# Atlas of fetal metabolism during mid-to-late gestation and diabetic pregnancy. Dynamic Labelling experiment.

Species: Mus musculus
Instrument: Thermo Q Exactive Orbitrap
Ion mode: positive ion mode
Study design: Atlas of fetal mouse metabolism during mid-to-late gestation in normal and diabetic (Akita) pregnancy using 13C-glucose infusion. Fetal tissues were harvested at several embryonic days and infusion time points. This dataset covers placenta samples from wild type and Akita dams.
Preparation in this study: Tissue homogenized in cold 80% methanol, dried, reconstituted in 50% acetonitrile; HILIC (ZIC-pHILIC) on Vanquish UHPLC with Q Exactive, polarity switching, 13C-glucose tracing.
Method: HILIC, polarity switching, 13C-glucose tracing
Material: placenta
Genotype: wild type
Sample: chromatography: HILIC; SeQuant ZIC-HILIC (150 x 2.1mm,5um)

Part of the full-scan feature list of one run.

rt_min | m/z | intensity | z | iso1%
5.53 | 234.1844 | 5.0e3 | - | -
5.53 | 141.1020 | 4.4e3 | - | -
5.53 | 211.1688 | 4.3e3 | - | -
5.58 | 229.1176 | 4.9e4 | - | -
5.58 | 242.0182 | 3.8e4 | - | -
5.58 | 121.0647 | 3.3e4 | - | -
5.58 | 365.2059 | 3.2e4 | - | -
5.58 | 91.0546 | 2.7e4 | - | -
5.58 | 149.0264 | 2.7e4 | - | -
5.58 | 237.1430 | 2.6e4 | - | -
5.58 | 278.0641 | 2.3e4 | - | -
5.58 | 198.0886 | 2.3e4 | - | -
5.58 | 113.1093 | 1.6e4 | - | -
5.58 | 170.1172 | 1.4e4 | - | -
5.58 | 292.0346 | 1.4e4 | - | -
5.58 | 155.0812 | 1.2e4 | - | -
5.58 | 270.1188 | 1.2e4 | - | -
5.58 | 288.2021 | 9.4e3 | - | -
5.58 | 179.1256 | 9.2e3 | - | -
5.58 | 109.0649 | 7.9e3 | - | -
5.58 | 445.1370 | 7.2e3 | - | -
5.58 | 142.1224 | 7.0e3 | - | -
5.58 | 130.0497 | 6.8e3 | - | -
5.58 | 220.1326 | 6.6e3 | - | -
5.58 | 183.1012 | 6.3e3 | - | -
5.58 | 154.1336 | 6.1e3 | - | -
5.58 | 349.9929 | 6.0e3 | - | -
5.58 | 146.1649 | 5.6e3 | - | -
5.64 | 192.1226 | 4.5e4 | - | -
5.64 | 161.0917 | 3.4e4 | - | -
5.64 | 126.0912 | 2.6e4 | - | -
5.64 | 144.0653 | 2.0e4 | - | -
5.64 | 247.1282 | 1.4e4 | - | -
5.64 | 186.1486 | 6.8e3 | - | -
5.64 | 89.0794 | 5.3e3 | - | -
5.64 | 87.0557 | 3.5e3 | - | -
5.69 | 147.0220 | 4.5e4 | - | -
5.69 | 80.9483 | 4.4e4 | - | -
5.69 | 98.9190 | 2.8e4 | - | -
5.69 | 213.0152 | 2.7e4 | - | -
5.69 | 181.0079 | 2.1e4 | - | -
5.69 | 82.9453 | 1.9e4 | - | -
5.69 | 116.0558 | 1.7e4 | - | -
5.69 | 215.1386 | 1.5e4 | - | -
5.69 | 114.1190 | 1.1e4 | - | -
5.69 | 196.9820 | 7.7e3 | - | -
5.69 | 536.1631 | 6.7e3 | - | -
5.69 | 175.0897 | 6.2e3 | - | -
5.69 | 270.7968 | 6.1e3 | - | -
5.69 | 206.0890 | 5.3e3 | - | -
5.69 | 202.1068 | 5.3e3 | - | -
5.69 | 150.1123 | 4.7e3 | - | -
5.75 | 114.8928 | 6.4e4 | - | -
5.75 | 224.1122 | 4.1e4 | 1 | 23
5.75 | 209.0682 | 3.7e4 | - | -
5.75 | 213.0938 | 2.7e4 | - | -
5.75 | 120.0840 | 1.9e4 | - | -
5.75 | 230.1324 | 1.5e4 | - | -
5.75 | 245.1059 | 1.4e4 | - | -
5.75 | 98.9844 | 1.4e4 | - | -
5.75 | 258.1328 | 1.2e4 | - | -
5.75 | 498.2784 | 1.1e4 | - | -
5.75 | 219.1739 | 1.0e4 | - | -
5.75 | 125.0961 | 9.4e3 | - | -
5.75 | 286.1386 | 9.4e3 | - | -
5.75 | 242.1573 | 9.1e3 | - | -
5.75 | 80.0499 | 8.0e3 | - | -
5.75 | 214.8354 | 7.9e3 | - | -
5.75 | 121.1009 | 7.6e3 | - | -
5.75 | 239.1480 | 7.4e3 | - | -
5.75 | 246.0941 | 7.3e3 | - | -
5.75 | 122.0599 | 6.4e3 | - | -
5.75 | 124.0393 | 6.3e3 | - | -
5.75 | 107.0857 | 5.9e3 | - | -
5.75 | 231.1334 | 5.4e3 | - | -
5.75 | 329.0038 | 5.0e3 | - | -
5.75 | 370.2324 | 4.7e3 | - | -
5.80 | 282.1186 | 5.8e4 | - | -
5.80 | 306.0799 | 3.5e4 | - | -
5.80 | 160.0341 | 3.4e4 | - | -
5.80 | 176.0080 | 2.5e4 | - | -
5.80 | 269.0387 | 1.9e4 | - | -
5.80 | 116.0799 | 1.7e4 | - | -
5.80 | 116.0815 | 1.6e4 | - | -
5.80 | 116.0786 | 1.5e4 | - | -
5.80 | 262.0678 | 1.5e4 | - | -
5.80 | 295.9982 | 1.4e4 | - | -
5.80 | 98.0603 | 1.2e4 | - | -
5.80 | 156.1017 | 1.1e4 | - | -
5.80 | 127.0866 | 9.3e3 | - | -
5.80 | 222.1120 | 8.4e3 | - | -
5.80 | 420.3175 | 7.9e3 | - | -
5.80 | 115.0756 | 7.6e3 | - | -
5.80 | 314.1456 | 7.5e3 | - | -
5.86 | 252.0479 | 4.9e4 | - | -
5.86 | 251.0537 | 4.7e4 | - | -
5.86 | 276.1433 | 4.2e4 | - | -
5.86 | 95.0607 | 3.9e4 | - | -
5.86 | 112.0872 | 2.7e4 | - | -
5.86 | 128.0705 | 2.2e4 | - | -
5.86 | 195.1223 | 1.3e4 | - | -
5.86 | 116.0854 | 1.2e4 | - | -
5.86 | 106.0865 | 1.2e4 | - | -
5.86 | 232.0399 | 1.1e4 | - | -
5.86 | 157.0969 | 9.8e3 | - | -
5.86 | 255.0903 | 9.4e3 | - | -
5.86 | 117.1024 | 8.5e3 | - | -
5.86 | 83.0860 | 7.2e3 | - | -
5.86 | 327.0068 | 7.1e3 | - | -
5.92 | 152.0704 | 5.2e4 | - | -
5.92 | 90.0917 | 4.4e4 | - | -
5.92 | 127.0501 | 4.3e4 | - | -
5.92 | 112.0756 | 3.5e4 | - | -
5.92 | 188.1752 | 2.3e4 | - | -
5.92 | 111.1171 | 1.3e4 | - | -
5.97 | 172.1327 | 5.2e4 | - | -
6.43 | 192.1225 | 6.0e4 | - | -
6.43 | 90.0917 | 5.8e4 | - | -
6.43 | 276.1952 | 4.8e4 | - | -
6.48 | 234.9623 | 6.2e4 | - | -
6.48 | 95.0858 | 5.7e4 | - | -
6.48 | 178.1069 | 5.4e4 | - | -
6.48 | 112.0871 | 4.0e4 | - | -
6.48 | 170.0572 | 3.5e4 | - | -
6.48 | 146.9802 | 1.9e4 | - | -
6.48 | 192.0498 | 1.7e4 | - | -
6.48 | 810.1294 | 1.7e4 | - | -
6.54 | 231.9877 | 2.1e4 | - | -
6.54 | 111.0685 | 1.9e4 | - | -
6.54 | 158.1538 | 1.6e4 | - | -
6.54 | 353.2059 | 1.6e4 | - | -
6.54 | 123.0803 | 1.0e4 | - | -
6.54 | 146.1649 | 8.5e3 | - | -
6.54 | 240.1417 | 7.9e3 | - | -
6.54 | 239.1482 | 7.4e3 | - | -
6.54 | 177.0542 | 7.4e3 | - | -
6.60 | 249.0365 | 2.6e4 | - | -
6.60 | 155.1063 | 2.4e4 | - | -
6.60 | 313.1746 | 1.8e4 | - | -
6.60 | 190.1069 | 1.5e4 | - | -
6.60 | 139.1228 | 8.6e3 | - | -
6.60 | 143.0394 | 8.6e3 | - | -
6.65 | 200.8933 | 2.2e4 | - | -
6.65 | 116.1070 | 1.5e4 | - | -
6.65 | 125.1073 | 1.5e4 | - | -
6.65 | 283.2817 | 1.4e4 | - | -
6.65 | 144.0653 | 1.3e4 | - | -
6.65 | 152.0471 | 1.3e4 | - | -
6.65 | 138.0548 | 1.3e4 | - | -
6.65 | 117.1022 | 7.4e3 | - | -
6.65 | 420.7504 | 7.3e3 | - | -
6.65 | 173.1170 | 7.2e3 | - | -
6.65 | 283.1645 | 6.7e3 | - | -
6.65 | 183.1011 | 6.4e3 | - | -
6.65 | 115.0753 | 6.2e3 | - | -
6.65 | 230.2471 | 6.0e3 | - | -
6.65 | 382.7945 | 5.4e3 | - | -
6.71 | 351.0793 | 5.9e4 | - | -
6.71 | 86.0603 | 5.0e4 | - | -
6.71 | 445.9622 | 3.7e4 | - | -
6.71 | 425.9780 | 3.2e4 | - | -
6.71 | 132.1016 | 2.8e4 | - | -
6.71 | 272.9763 | 2.5e4 | - | -
6.71 | 353.0859 | 2.1e4 | - | -
6.71 | 97.0279 | 2.1e4 | - | -
6.71 | 194.1172 | 2.1e4 | - | -
6.71 | 114.8927 | 1.5e4 | - | -
6.71 | 499.8922 | 1.5e4 | - | -
6.71 | 199.1690 | 1.2e4 | - | -
6.71 | 164.8972 | 8.7e3 | - | -
6.71 | 171.1376 | 8.0e3 | - | -
6.71 | 154.0861 | 7.9e3 | - | -
6.71 | 126.0913 | 6.4e3 | - | -
6.71 | 110.0603 | 6.0e3 | - | -
6.71 | 438.7225 | 5.5e3 | - | -
6.76 | 130.0445 | 5.5e4 | - | -
6.76 | 147.0811 | 5.5e4 | - | -
6.76 | 87.0557 | 4.5e4 | - | -
6.76 | 171.0163 | 3.4e4 | - | -
6.76 | 246.9278 | 3.1e4 | - | -
6.76 | 116.0343 | 2.9e4 | - | -
6.76 | 147.0687 | 2.5e4 | - | -
6.76 | 249.0533 | 2.3e4 | - | -
6.76 | 176.8661 | 2.2e4 | - | -
6.76 | 212.1029 | 1.9e4 | - | -
6.76 | 223.0806 | 1.8e4 | - | -
6.76 | 391.2826 | 1.1e4 | - | -
6.76 | 88.0397 | 1.1e4 | - | -
6.76 | 112.1067 | 8.8e3 | - | -
6.76 | 137.0958 | 7.2e3 | - | -
6.76 | 139.1115 | 7.0e3 | - | -
6.76 | 384.2196 | 5.9e3 | - | -
6.82 | 86.0515 | 6.3e4 | - | -
6.82 | 207.0137 | 6.2e4 | - | -
6.82 | 151.0895 | 5.9e4 | - | -
6.82 | 261.1437 | 5.5e4 | - | -
6.82 | 169.0580 | 5.3e4 | - | -
6.82 | 740.0252 | 5.0e4 | - | -
6.82 | 114.0550 | 4.1e4 | - | -
6.82 | 186.0353 | 3.8e4 | - | -
